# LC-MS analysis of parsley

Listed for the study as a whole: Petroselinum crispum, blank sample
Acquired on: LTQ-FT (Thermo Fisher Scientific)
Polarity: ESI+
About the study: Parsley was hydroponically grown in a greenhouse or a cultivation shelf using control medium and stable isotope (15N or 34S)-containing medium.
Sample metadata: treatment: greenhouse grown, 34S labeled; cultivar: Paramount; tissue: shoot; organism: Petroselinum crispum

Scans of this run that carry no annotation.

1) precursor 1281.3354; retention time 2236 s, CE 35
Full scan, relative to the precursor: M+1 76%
(752.410 : 213)
(780.030 : 311)
(937.101 : 1000)
(1149.385 : 359)

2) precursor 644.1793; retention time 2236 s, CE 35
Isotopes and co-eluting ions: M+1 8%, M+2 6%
(317.139 : 92)
(318.180 : 198)
(319.148 : 113)
(320.112 : 88)
(479.274 : 128)
(480.229 : 450)
(481.075 : 421)
(482.107 : 1000)
(626.430 : 30)

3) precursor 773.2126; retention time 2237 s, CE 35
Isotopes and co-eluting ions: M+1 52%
(317.085 : 246)
(449.200 : 32)
(479.115 : 395)
(611.183 : 188)
(641.118 : 1000)

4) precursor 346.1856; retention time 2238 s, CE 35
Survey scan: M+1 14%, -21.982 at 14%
(98.066 : 130)
(121.946 : 129)
(138.065 : 201)
(147.060 : 593)
(149.060 : 433)
(164.976 : 640)
(166.052 : 757)
(167.026 : 461)
(181.935 : 181)
(184.022 : 109)
(206.792 : 150)
(215.176 : 150)
(219.818 : 215)
(285.993 : 119)
(293.079 : 191)
(300.306 : 981)
(301.288 : 352)
(302.006 : 419)
(318.123 : 109)
(325.120 : 656)
(328.228 : 1000)
(332.291 : 109)
(336.756 : 485)

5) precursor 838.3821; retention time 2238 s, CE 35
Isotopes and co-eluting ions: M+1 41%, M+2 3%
(377.241 : 42)
(472.233 : 49)
(601.384 : 57)
(618.469 : 68)
(658.407 : 69)
(664.280 : 44)
(665.398 : 46)
(675.306 : 51)
(681.409 : 68)
(682.357 : 43)
(691.279 : 91)
(709.325 : 198)
(710.430 : 70)
(775.528 : 52)
(776.385 : 134)
(778.497 : 82)
(779.387 : 51)
(786.491 : 48)
(793.340 : 815)
(794.353 : 61)
(796.397 : 53)
(803.347 : 180)
(804.327 : 251)
(810.330 : 898)
(811.475 : 52)
(820.360 : 635)
(821.352 : 1000)
(822.392 : 78)

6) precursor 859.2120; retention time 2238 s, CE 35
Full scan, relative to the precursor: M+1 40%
(270.888 : 51)
(286.996 : 515)
(317.242 : 43)
(328.943 : 214)
(415.484 : 44)
(430.868 : 80)
(433.121 : 172)
(449.217 : 655)
(491.410 : 42)
(517.322 : 111)
(535.125 : 239)
(537.311 : 50)
(545.213 : 55)
(594.982 : 64)
(611.171 : 46)
(639.643 : 168)
(642.197 : 60)
(647.224 : 98)
(661.305 : 42)
(679.184 : 102)
(697.085 : 1000)
(726.400 : 73)
(738.296 : 58)
(740.569 : 41)
(827.347 : 93)
(828.704 : 71)
(840.259 : 133)
(841.341 : 199)

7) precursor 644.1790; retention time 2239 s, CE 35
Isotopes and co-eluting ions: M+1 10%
(317.083 : 74)
(318.132 : 156)
(319.212 : 109)
(320.115 : 96)
(479.125 : 54)
(480.138 : 386)
(481.051 : 504)
(482.132 : 1000)
(626.157 : 78)

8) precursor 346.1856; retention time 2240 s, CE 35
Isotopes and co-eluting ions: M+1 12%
(120.998 : 130)
(131.032 : 117)
(146.928 : 303)
(147.921 : 191)
(149.053 : 951)
(151.155 : 82)
(165.161 : 656)
(166.030 : 312)
(167.117 : 869)
(182.070 : 144)
(195.033 : 132)
(203.937 : 128)
(229.240 : 160)
(237.911 : 182)
(258.134 : 136)
(263.805 : 123)
(270.777 : 127)
(290.079 : 127)
(300.136 : 1000)
(301.155 : 91)
(302.169 : 292)
(311.168 : 200)
(318.159 : 172)
(325.106 : 451)
(328.142 : 930)
(329.260 : 128)
(333.885 : 191)
(337.226 : 149)

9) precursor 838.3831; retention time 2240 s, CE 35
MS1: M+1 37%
(471.291 : 61)
(472.406 : 51)
(489.352 : 52)
(601.304 : 56)
(618.360 : 77)
(658.311 : 112)
(665.350 : 52)
(681.395 : 79)
(682.230 : 53)
(691.390 : 70)
(692.388 : 49)
(709.357 : 187)
(710.452 : 51)
(775.617 : 72)
(776.440 : 117)
(778.318 : 60)
(779.328 : 44)
(786.401 : 63)
(793.360 : 890)
(794.372 : 68)
(796.458 : 67)
(803.499 : 212)
(804.416 : 198)
(810.421 : 1000)
(811.402 : 47)
(820.553 : 859)
(821.394 : 808)
(822.367 : 62)

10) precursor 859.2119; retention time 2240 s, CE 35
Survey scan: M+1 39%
(248.889 : 69)
(270.941 : 69)
(287.059 : 692)
(316.889 : 170)
(329.089 : 138)
(377.233 : 72)
(395.234 : 66)
(431.063 : 232)
(433.095 : 366)
(449.062 : 689)
(469.935 : 104)
(503.006 : 110)
(504.345 : 69)
(535.182 : 965)
(565.201 : 173)
(586.958 : 100)
(593.433 : 145)
(610.968 : 108)
(656.376 : 69)
(679.121 : 97)
(692.099 : 115)
(697.026 : 1000)
(727.074 : 408)
(736.366 : 128)
(764.542 : 93)
(766.697 : 115)
(815.799 : 83)
(841.055 : 436)

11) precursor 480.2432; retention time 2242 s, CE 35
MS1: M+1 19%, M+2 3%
(215.105 : 41)
(233.144 : 54)
(283.108 : 48)
(291.238 : 35)
(296.031 : 31)
(317.192 : 76)
(318.108 : 136)
(319.172 : 222)
(349.206 : 651)
(350.174 : 113)
(357.406 : 34)
(361.305 : 50)
(367.181 : 42)
(403.230 : 41)
(407.262 : 49)
(417.181 : 40)
(433.169 : 65)
(445.210 : 173)
(463.206 : 1000)
(472.061 : 37)

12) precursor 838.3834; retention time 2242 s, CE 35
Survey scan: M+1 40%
(490.310 : 43)
(602.365 : 52)
(619.374 : 59)
(659.459 : 99)
(665.262 : 52)
(666.375 : 49)
(682.014 : 48)
(692.376 : 71)
(693.399 : 43)
(709.370 : 50)
(710.329 : 198)
(711.365 : 55)
(776.519 : 44)
(777.467 : 140)
(779.403 : 74)
(780.414 : 42)
(787.388 : 50)
(794.284 : 905)
(797.455 : 78)
(804.553 : 306)
(805.381 : 223)
(810.862 : 229)
(811.485 : 909)
(812.423 : 49)
(820.659 : 91)
(821.439 : 794)
(822.336 : 1000)
(823.293 : 45)

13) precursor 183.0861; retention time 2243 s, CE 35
(68.991 : 38)
(123.053 : 48)
(128.967 : 110)
(137.043 : 35)
(146.952 : 538)
(154.958 : 72)
(164.943 : 1000)

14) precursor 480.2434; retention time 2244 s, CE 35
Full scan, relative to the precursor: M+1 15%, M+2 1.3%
(214.810 : 33)
(233.046 : 56)
(248.960 : 31)
(283.190 : 85)
(291.237 : 56)
(294.828 : 36)
(295.864 : 44)
(317.010 : 125)
(318.742 : 150)
(319.358 : 194)
(333.276 : 36)
(346.856 : 32)
(349.212 : 835)
(350.206 : 41)
(361.167 : 134)
(365.180 : 64)
(402.944 : 89)
(407.040 : 195)
(412.179 : 33)
(437.241 : 75)
(445.231 : 168)
(463.192 : 1000)

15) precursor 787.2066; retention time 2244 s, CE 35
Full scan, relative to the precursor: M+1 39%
(287.055 : 1000)

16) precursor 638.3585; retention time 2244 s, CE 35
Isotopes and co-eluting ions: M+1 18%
(459.206 : 1000)

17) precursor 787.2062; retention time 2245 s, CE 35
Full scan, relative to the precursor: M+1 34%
(287.091 : 1000)

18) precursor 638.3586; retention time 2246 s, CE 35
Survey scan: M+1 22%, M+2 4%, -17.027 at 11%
(459.202 : 1000)

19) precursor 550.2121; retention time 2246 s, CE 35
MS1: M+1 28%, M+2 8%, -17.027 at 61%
(181.133 : 41)
(213.144 : 50)
(262.948 : 65)
(282.922 : 31)
(294.997 : 31)
(297.196 : 114)
(302.135 : 287)
(321.026 : 65)
(371.102 : 845)
(373.268 : 33)
(377.103 : 407)
(387.193 : 37)
(388.262 : 103)
(420.197 : 1000)
(461.314 : 30)
(469.165 : 246)
(476.463 : 32)
(478.954 : 34)
(488.261 : 76)
(491.227 : 34)
(496.221 : 55)
(496.954 : 82)
(515.104 : 84)
(531.111 : 128)
(532.222 : 373)
(533.198 : 39)

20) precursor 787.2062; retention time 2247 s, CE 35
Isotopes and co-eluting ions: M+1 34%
(287.070 : 1000)
(288.024 : 527)

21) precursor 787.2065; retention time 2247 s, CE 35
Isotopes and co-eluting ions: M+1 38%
(287.063 : 1000)
(288.077 : 385)

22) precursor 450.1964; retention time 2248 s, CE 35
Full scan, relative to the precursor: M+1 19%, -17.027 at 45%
(167.158 : 215)
(172.886 : 189)
(173.950 : 481)
(225.211 : 166)
(231.148 : 336)
(269.141 : 201)
(275.117 : 291)
(287.118 : 804)
(288.216 : 936)
(290.099 : 235)
(293.345 : 167)
(337.139 : 211)
(361.202 : 313)
(368.348 : 236)
(377.845 : 145)
(379.290 : 717)
(387.163 : 355)
(388.165 : 622)
(391.886 : 143)
(402.350 : 225)
(403.367 : 293)
(405.034 : 201)
(409.165 : 280)
(420.952 : 573)
(432.157 : 1000)
(432.956 : 710)
(441.235 : 178)
(441.846 : 167)

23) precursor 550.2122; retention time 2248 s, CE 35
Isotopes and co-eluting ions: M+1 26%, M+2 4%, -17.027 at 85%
(207.247 : 39)
(232.854 : 49)
(263.049 : 61)
(297.095 : 79)
(302.169 : 171)
(320.991 : 34)
(342.175 : 30)
(358.658 : 31)
(371.220 : 627)
(377.115 : 471)
(388.314 : 93)
(419.463 : 103)
(420.232 : 1000)
(469.239 : 146)
(489.055 : 68)
(491.367 : 32)
(496.940 : 117)
(513.976 : 37)
(515.179 : 96)
(531.633 : 53)
(532.301 : 347)
(533.099 : 121)

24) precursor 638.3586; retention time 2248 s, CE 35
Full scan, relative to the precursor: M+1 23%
(266.225 : 38)
(315.214 : 131)
(372.102 : 34)
(459.263 : 280)
(460.218 : 1000)
(579.518 : 52)
(621.260 : 252)

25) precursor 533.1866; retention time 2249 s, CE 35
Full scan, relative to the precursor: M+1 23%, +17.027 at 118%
(208.863 : 50)
(285.120 : 1000)
(324.994 : 81)
(345.317 : 42)
(347.399 : 38)
(350.200 : 81)
(353.297 : 146)
(354.699 : 58)
(357.239 : 135)
(371.178 : 266)
(387.196 : 125)
(392.218 : 44)
(394.739 : 66)
(398.098 : 106)
(401.051 : 42)
(404.288 : 56)
(409.160 : 133)
(433.921 : 42)
(443.240 : 61)
(458.206 : 134)
(470.143 : 52)
(471.078 : 83)
(474.177 : 40)
(475.407 : 190)
(488.408 : 83)
(497.175 : 256)
(515.386 : 300)
(516.321 : 75)

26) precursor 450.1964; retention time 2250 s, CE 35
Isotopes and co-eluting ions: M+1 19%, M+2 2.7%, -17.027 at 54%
(138.995 : 79)
(154.833 : 91)
(166.941 : 246)
(172.822 : 88)
(192.224 : 88)
(230.897 : 84)
(243.993 : 184)
(287.964 : 542)
(289.190 : 63)
(296.902 : 77)
(329.225 : 120)
(333.024 : 71)
(340.087 : 92)
(372.056 : 88)
(378.722 : 108)
(380.203 : 71)
(390.259 : 242)
(391.256 : 117)
(392.201 : 67)
(402.277 : 121)
(403.222 : 96)
(414.177 : 256)
(415.234 : 421)
(420.862 : 197)
(423.070 : 93)
(424.142 : 79)
(432.346 : 1000)
(433.221 : 440)

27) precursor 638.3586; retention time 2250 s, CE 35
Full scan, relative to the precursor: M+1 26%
(315.194 : 130)
(446.303 : 33)
(459.268 : 417)
(460.342 : 1000)
(477.258 : 44)
(603.272 : 65)
(621.342 : 148)

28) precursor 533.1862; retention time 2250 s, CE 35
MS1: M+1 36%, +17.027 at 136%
(250.828 : 77)
(263.144 : 88)
(267.165 : 63)
(283.217 : 70)
(285.152 : 1000)
(320.276 : 74)
(330.086 : 73)
(331.285 : 127)
(334.284 : 90)
(347.241 : 152)
(348.014 : 60)
(353.151 : 234)
(357.287 : 92)
(370.455 : 64)
(405.309 : 58)
(410.151 : 100)
(412.039 : 60)
(419.272 : 93)
(452.930 : 53)
(457.462 : 90)
(461.424 : 77)
(471.723 : 124)
(475.311 : 260)
(479.031 : 73)
(489.100 : 100)
(496.107 : 60)
(515.290 : 741)
(515.914 : 107)

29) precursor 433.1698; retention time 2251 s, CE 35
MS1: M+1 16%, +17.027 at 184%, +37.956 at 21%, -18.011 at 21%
(138.991 : 119)
(157.165 : 55)
(167.113 : 70)
(204.863 : 129)
(218.122 : 52)
(228.999 : 90)
(251.108 : 189)
(253.241 : 49)
(271.171 : 327)
(313.330 : 79)
(329.377 : 54)
(349.256 : 473)
(359.114 : 65)
(361.122 : 169)
(371.284 : 156)
(373.331 : 69)
(377.129 : 67)
(380.384 : 47)
(387.191 : 99)
(388.194 : 60)
(389.074 : 227)
(390.234 : 55)
(391.232 : 158)
(405.280 : 576)
(413.884 : 77)
(415.113 : 1000)
(418.210 : 57)
(424.468 : 67)

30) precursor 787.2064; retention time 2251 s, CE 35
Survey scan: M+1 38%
(287.079 : 1000)
(288.040 : 757)
(289.064 : 439)

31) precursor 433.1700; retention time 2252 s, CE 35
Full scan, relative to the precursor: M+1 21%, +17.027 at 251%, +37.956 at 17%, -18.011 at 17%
(184.899 : 236)
(229.159 : 72)
(253.186 : 177)
(271.231 : 329)
(275.118 : 89)
(277.238 : 123)
(295.109 : 102)
(319.024 : 129)
(320.985 : 74)
(329.020 : 89)
(334.051 : 103)
(334.769 : 86)
(337.143 : 61)
(338.292 : 51)
(345.297 : 65)
(349.189 : 1000)
(362.715 : 109)
(371.353 : 55)
(375.188 : 128)
(377.235 : 75)
(387.241 : 256)
(390.238 : 68)
(391.437 : 100)
(396.714 : 98)
(405.107 : 317)
(415.165 : 877)
(416.403 : 178)
(424.930 : 120)

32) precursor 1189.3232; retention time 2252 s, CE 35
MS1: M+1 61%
(833.309 : 900)
(961.795 : 873)
(990.139 : 999)
(1145.651 : 1000)

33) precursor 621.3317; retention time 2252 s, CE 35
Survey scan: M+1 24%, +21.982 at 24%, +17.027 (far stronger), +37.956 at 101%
(356.240 : 458)
(371.378 : 227)
(419.224 : 151)
(474.272 : 249)
(533.256 : 266)
(547.370 : 1000)
(555.292 : 189)
(560.199 : 439)
(571.690 : 304)
(603.432 : 343)

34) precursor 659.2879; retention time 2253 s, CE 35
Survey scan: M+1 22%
(267.117 : 47)
(276.942 : 30)
(319.181 : 40)
(321.152 : 60)
(349.267 : 57)
(371.190 : 35)
(431.417 : 33)
(478.538 : 50)
(483.086 : 107)
(496.533 : 100)
(497.401 : 1000)
(509.351 : 82)
(521.036 : 121)
(523.468 : 39)
(527.235 : 131)
(578.332 : 38)
(614.450 : 56)
(623.385 : 52)
(626.367 : 33)
(627.559 : 33)
(640.813 : 463)
(641.499 : 335)

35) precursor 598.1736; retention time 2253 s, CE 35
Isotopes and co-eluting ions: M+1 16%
(458.238 : 72)
(459.199 : 54)
(460.184 : 202)
(478.232 : 73)
(514.283 : 65)
(526.098 : 30)
(532.254 : 97)
(544.127 : 55)
(562.126 : 221)
(578.023 : 45)
(580.136 : 1000)

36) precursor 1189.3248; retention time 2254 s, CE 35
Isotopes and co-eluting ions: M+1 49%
(838.372 : 395)
(947.423 : 531)
(1017.487 : 1000)
(1045.131 : 448)
(1133.017 : 237)

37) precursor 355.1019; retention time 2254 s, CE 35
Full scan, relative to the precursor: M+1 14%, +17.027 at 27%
(163.003 : 158)
(192.956 : 377)
(289.150 : 32)
(326.355 : 60)
(337.051 : 1000)

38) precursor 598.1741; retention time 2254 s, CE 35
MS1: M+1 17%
(458.159 : 64)
(459.181 : 73)
(460.230 : 181)
(478.166 : 70)
(502.213 : 48)
(514.099 : 80)
(526.242 : 37)
(532.169 : 135)
(544.216 : 60)
(562.146 : 225)
(578.091 : 43)
(580.155 : 1000)

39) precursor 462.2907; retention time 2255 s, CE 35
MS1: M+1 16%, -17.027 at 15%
(445.145 : 1000)

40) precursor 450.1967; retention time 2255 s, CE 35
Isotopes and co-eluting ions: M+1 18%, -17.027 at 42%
(145.153 : 229)
(167.080 : 88)
(167.873 : 126)
(212.997 : 253)
(256.229 : 246)
(270.073 : 113)
(275.014 : 86)
(288.230 : 182)
(289.229 : 185)
(295.327 : 86)
(300.043 : 86)
(304.901 : 411)
(327.328 : 299)
(331.222 : 93)
(345.252 : 442)
(354.058 : 99)
(358.944 : 120)
(370.745 : 373)
(374.353 : 86)
(380.090 : 86)
(381.065 : 155)
(385.305 : 99)
(386.123 : 199)
(391.229 : 391)
(398.478 : 99)
(403.265 : 100)
(433.358 : 1000)
(434.213 : 199)

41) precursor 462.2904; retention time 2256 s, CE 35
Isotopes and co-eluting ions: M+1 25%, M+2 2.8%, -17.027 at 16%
(445.193 : 1000)

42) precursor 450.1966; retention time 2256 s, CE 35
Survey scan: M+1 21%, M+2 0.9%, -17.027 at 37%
(172.986 : 93)
(221.080 : 66)
(253.157 : 65)
(286.322 : 363)
(289.307 : 372)
(299.365 : 123)
(300.105 : 73)
(303.015 : 62)
(315.194 : 82)
(333.991 : 155)
(360.932 : 132)
(367.192 : 223)
(370.280 : 73)
(373.142 : 84)
(391.141 : 294)
(395.486 : 146)
(403.216 : 166)
(404.662 : 127)
(405.317 : 173)
(407.289 : 108)
(409.444 : 105)
(413.260 : 163)
(415.154 : 223)
(416.224 : 232)
(424.375 : 99)
(432.279 : 65)
(432.964 : 1000)
(434.288 : 379)

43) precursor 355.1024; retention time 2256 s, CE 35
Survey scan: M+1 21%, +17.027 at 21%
(162.993 : 285)
(193.096 : 441)
(289.358 : 34)
(337.107 : 1000)

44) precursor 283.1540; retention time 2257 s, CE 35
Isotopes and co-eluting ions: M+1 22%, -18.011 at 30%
(88.884 : 190)
(94.944 : 157)
(109.075 : 190)
(123.138 : 71)
(126.961 : 100)
(133.064 : 250)
(135.131 : 213)
(137.069 : 112)
(147.029 : 68)
(149.035 : 229)
(155.102 : 74)
(163.050 : 58)
(165.071 : 131)
(173.151 : 174)
(175.029 : 68)
(176.961 : 161)
(181.097 : 65)
(193.129 : 142)
(194.984 : 112)
(198.976 : 75)
(209.228 : 80)
(223.205 : 211)
(229.107 : 91)
(237.006 : 63)
(247.092 : 502)
(254.948 : 101)
(265.178 : 1000)
(268.131 : 193)

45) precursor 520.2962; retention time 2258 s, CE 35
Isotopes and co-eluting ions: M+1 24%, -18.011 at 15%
(341.140 : 1000)

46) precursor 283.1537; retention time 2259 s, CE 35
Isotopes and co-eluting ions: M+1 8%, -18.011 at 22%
(88.953 : 86)
(95.040 : 64)
(121.005 : 180)
(123.093 : 178)
(127.153 : 115)
(133.075 : 263)
(135.114 : 154)
(147.007 : 78)
(149.045 : 239)
(150.815 : 89)
(161.090 : 82)
(163.190 : 143)
(171.204 : 98)
(173.087 : 76)
(175.006 : 61)
(177.124 : 200)
(186.921 : 86)
(193.185 : 92)
(217.240 : 74)
(219.094 : 76)
(225.205 : 373)
(229.156 : 63)
(237.102 : 104)
(238.981 : 88)
(240.953 : 79)
(247.208 : 293)
(263.257 : 69)
(265.222 : 1000)

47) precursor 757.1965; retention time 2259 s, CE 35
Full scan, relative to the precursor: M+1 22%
(287.106 : 1000)

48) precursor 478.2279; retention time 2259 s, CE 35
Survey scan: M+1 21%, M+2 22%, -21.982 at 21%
(149.098 : 210)
(166.991 : 381)
(173.184 : 100)
(191.056 : 171)
(246.982 : 85)
(259.121 : 84)
(262.974 : 208)
(278.975 : 107)
(328.654 : 107)
(346.392 : 157)
(349.161 : 151)
(349.953 : 149)
(351.001 : 120)
(367.285 : 577)
(397.100 : 200)
(415.312 : 146)
(424.518 : 508)
(425.270 : 1000)
(426.166 : 97)
(432.977 : 111)
(435.215 : 88)
(442.149 : 300)
(443.122 : 324)
(451.435 : 88)
(458.223 : 128)
(460.322 : 568)
(464.341 : 126)
(469.403 : 95)

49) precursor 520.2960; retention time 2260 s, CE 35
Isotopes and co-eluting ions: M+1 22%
(341.143 : 1000)

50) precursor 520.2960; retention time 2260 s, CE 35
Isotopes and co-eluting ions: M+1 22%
(341.163 : 1000)
(342.153 : 813)

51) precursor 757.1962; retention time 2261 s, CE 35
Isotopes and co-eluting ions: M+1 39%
(287.100 : 1000)
